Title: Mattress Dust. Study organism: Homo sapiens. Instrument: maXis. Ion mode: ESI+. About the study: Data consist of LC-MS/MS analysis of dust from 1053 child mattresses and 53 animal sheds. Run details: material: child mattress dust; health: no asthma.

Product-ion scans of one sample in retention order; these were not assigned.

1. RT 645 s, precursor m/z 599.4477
(135.045, 5)
(599.447, 100)

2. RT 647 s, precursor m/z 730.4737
(133.084, 6)
(144.076, 5)
(166.089, 3)
(177.113, 5)
(188.102, 8)
(232.127, 4)
(728.479, 4)
(730.472, 100)

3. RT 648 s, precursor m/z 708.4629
(144.078, 3)
(166.091, 5)
(177.112, 7)
(188.101, 3)
(210.117, 4)
(708.464, 100)

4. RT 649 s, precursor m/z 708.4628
(144.074, 9)
(166.092, 5)
(177.112, 5)
(210.113, 5)
(377.208, 6)
(708.461, 100)

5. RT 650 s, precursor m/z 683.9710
(117.093, 46)
(133.087, 75)
(144.077, 55)
(166.088, 100)
(177.114, 66)
(188.100, 38)
(221.137, 25)
(232.127, 27)
(419.214, 33)
(427.307, 21)

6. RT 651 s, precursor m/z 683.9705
(133.085, 100)
(144.077, 80)
(166.086, 63)
(177.111, 52)
(188.099, 31)
(199.118, 23)
(210.115, 27)
(221.138, 20)
(254.140, 22)
(377.215, 28)
(421.243, 30)
(595.332, 20)

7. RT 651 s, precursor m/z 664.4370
(133.085, 3)
(144.076, 3)
(166.088, 4)
(177.108, 5)
(419.228, 2)
(664.436, 100)

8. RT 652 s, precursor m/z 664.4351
(133.086, 4)
(144.077, 7)
(166.089, 3)
(177.113, 7)
(188.100, 3)
(333.187, 2)
(377.212, 3)
(421.243, 3)
(441.316, 2)
(664.435, 100)

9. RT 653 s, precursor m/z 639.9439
(117.091, 41)
(133.086, 100)
(144.077, 62)
(166.090, 83)
(177.113, 63)
(188.105, 52)
(254.137, 29)
(333.186, 57)
(375.202, 41)
(377.217, 67)
(419.223, 35)
(421.234, 41)
(485.337, 28)

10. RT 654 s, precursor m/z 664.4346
(133.085, 7)
(177.115, 6)
(377.215, 5)
(421.237, 4)
(664.434, 100)

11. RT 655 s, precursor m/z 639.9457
(133.085, 48)
(144.077, 100)
(155.100, 27)
(166.089, 51)
(177.111, 48)
(188.102, 32)
(232.131, 22)
(243.125, 25)
(254.138, 20)
(333.186, 34)
(341.334, 26)
(377.217, 43)
(378.222, 24)
(465.265, 27)
(471.331, 21)
(595.330, 20)

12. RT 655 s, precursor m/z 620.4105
(133.087, 4)
(144.077, 4)
(166.090, 6)
(177.112, 6)
(188.103, 2)
(210.119, 3)
(221.141, 2)
(232.130, 2)
(375.196, 2)
(377.213, 6)
(421.243, 3)
(617.445, 6)
(618.519, 3)
(620.411, 100)

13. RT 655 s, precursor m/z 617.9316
(133.086, 23)
(144.077, 25)
(166.090, 16)
(177.112, 15)
(188.102, 9)
(221.139, 11)
(232.131, 6)
(243.120, 6)
(289.163, 6)
(333.188, 15)
(377.210, 8)
(421.240, 7)
(523.279, 5)
(613.341, 8)
(615.441, 100)

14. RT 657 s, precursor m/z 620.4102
(133.085, 4)
(144.079, 5)
(166.090, 2)
(177.113, 4)
(178.115, 1)
(188.101, 2)
(221.140, 2)
(289.153, 1)
(333.187, 2)
(334.187, 1)
(377.213, 2)
(421.240, 2)
(471.322, 2)
(595.332, 1)
(613.328, 2)
(617.463, 1)
(618.458, 1)
(620.411, 100)

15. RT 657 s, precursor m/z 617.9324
(133.087, 56)
(144.078, 56)
(166.090, 27)
(177.111, 50)
(188.103, 18)
(210.117, 15)
(221.136, 24)
(331.173, 12)
(333.186, 11)
(377.215, 18)
(421.246, 21)
(427.300, 14)
(457.319, 14)
(471.336, 12)
(500.361, 15)
(513.367, 13)
(525.288, 14)
(613.342, 14)
(615.442, 100)

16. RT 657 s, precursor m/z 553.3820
(553.380, 100)
(553.881, 65)

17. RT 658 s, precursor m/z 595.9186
(102.070, 36)
(122.065, 27)
(133.086, 99)
(144.076, 90)
(166.090, 45)
(177.111, 100)
(188.106, 42)
(210.117, 33)
(221.143, 38)
(333.184, 36)
(377.211, 60)
(378.216, 49)
(419.224, 28)
(421.236, 39)
(471.324, 22)
(515.359, 29)
(525.280, 25)
(544.391, 27)
(569.317, 42)

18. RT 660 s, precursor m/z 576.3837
(133.085, 5)
(144.076, 6)
(166.089, 3)
(177.111, 4)
(221.143, 3)
(333.185, 3)
(377.219, 4)
(421.249, 4)
(479.243, 3)
(569.321, 5)
(576.382, 100)

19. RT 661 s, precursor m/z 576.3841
(133.085, 3)
(144.078, 5)
(166.090, 4)
(289.165, 4)
(576.384, 100)

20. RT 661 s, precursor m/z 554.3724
(133.087, 5)
(144.076, 4)
(166.091, 2)
(199.174, 4)
(333.191, 2)
(377.215, 3)
(421.235, 3)
(525.283, 3)
(526.298, 3)
(554.370, 100)

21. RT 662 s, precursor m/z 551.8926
(133.087, 100)
(144.076, 39)
(166.093, 36)
(177.113, 41)
(188.100, 52)
(221.137, 54)
(377.212, 40)
(421.239, 65)
(427.304, 33)
(479.245, 34)
(525.289, 32)

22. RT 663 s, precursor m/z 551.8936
(133.087, 100)
(144.077, 41)
(166.089, 49)
(177.112, 84)
(188.100, 45)
(289.160, 31)
(333.188, 35)
(375.202, 37)
(377.216, 61)
(378.218, 37)
(421.232, 44)
(525.292, 38)

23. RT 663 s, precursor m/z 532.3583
(133.084, 4)
(144.077, 5)
(377.208, 3)
(525.283, 3)
(532.359, 100)

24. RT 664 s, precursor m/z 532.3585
(133.087, 4)
(144.077, 5)
(166.087, 2)
(177.113, 5)
(333.190, 2)
(377.214, 2)
(526.288, 2)
(532.359, 100)

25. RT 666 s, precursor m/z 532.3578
(133.086, 7)
(144.078, 9)
(166.089, 5)
(221.145, 5)
(375.191, 7)
(377.217, 7)
(419.223, 7)
(532.359, 100)

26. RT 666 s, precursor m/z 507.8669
(133.089, 50)
(134.088, 49)
(144.077, 56)
(166.089, 47)
(221.136, 55)
(289.159, 80)
(333.192, 99)
(377.209, 62)
(421.243, 100)
(437.233, 78)

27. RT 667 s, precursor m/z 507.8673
(166.091, 72)
(177.113, 100)

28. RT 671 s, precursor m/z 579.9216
(173.154, 100)

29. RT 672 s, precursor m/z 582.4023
(115.113, 4)
(173.155, 3)
(582.399, 100)

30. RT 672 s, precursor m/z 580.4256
(115.110, 100)
(173.154, 98)

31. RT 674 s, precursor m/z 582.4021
(582.401, 100)

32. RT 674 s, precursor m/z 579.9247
(173.155, 100)
(214.154, 63)

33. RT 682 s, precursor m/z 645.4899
(645.491, 100)

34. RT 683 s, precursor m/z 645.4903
(643.482, 1)
(645.491, 100)

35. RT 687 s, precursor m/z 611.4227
(173.152, 5)
(611.423, 100)

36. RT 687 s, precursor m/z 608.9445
(173.154, 100)
(231.195, 79)
(331.202, 61)

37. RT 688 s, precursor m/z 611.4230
(115.111, 2)
(173.152, 3)
(611.424, 100)

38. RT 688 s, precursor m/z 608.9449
(115.111, 35)
(117.093, 37)
(173.154, 100)
(429.283, 34)

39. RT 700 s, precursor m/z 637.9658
(173.157, 67)
(515.386, 100)
(516.389, 50)
(563.369, 59)
(635.409, 71)
(636.410, 69)

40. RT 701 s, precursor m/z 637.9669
(173.154, 100)
(445.312, 39)

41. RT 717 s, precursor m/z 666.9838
(173.152, 100)
(174.158, 49)

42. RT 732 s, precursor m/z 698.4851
(173.154, 11)
(387.274, 5)
(698.487, 100)

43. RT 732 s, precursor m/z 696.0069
(173.155, 100)
(231.198, 65)

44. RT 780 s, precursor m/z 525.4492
(522.606, 2)
(523.433, 26)
(525.449, 100)
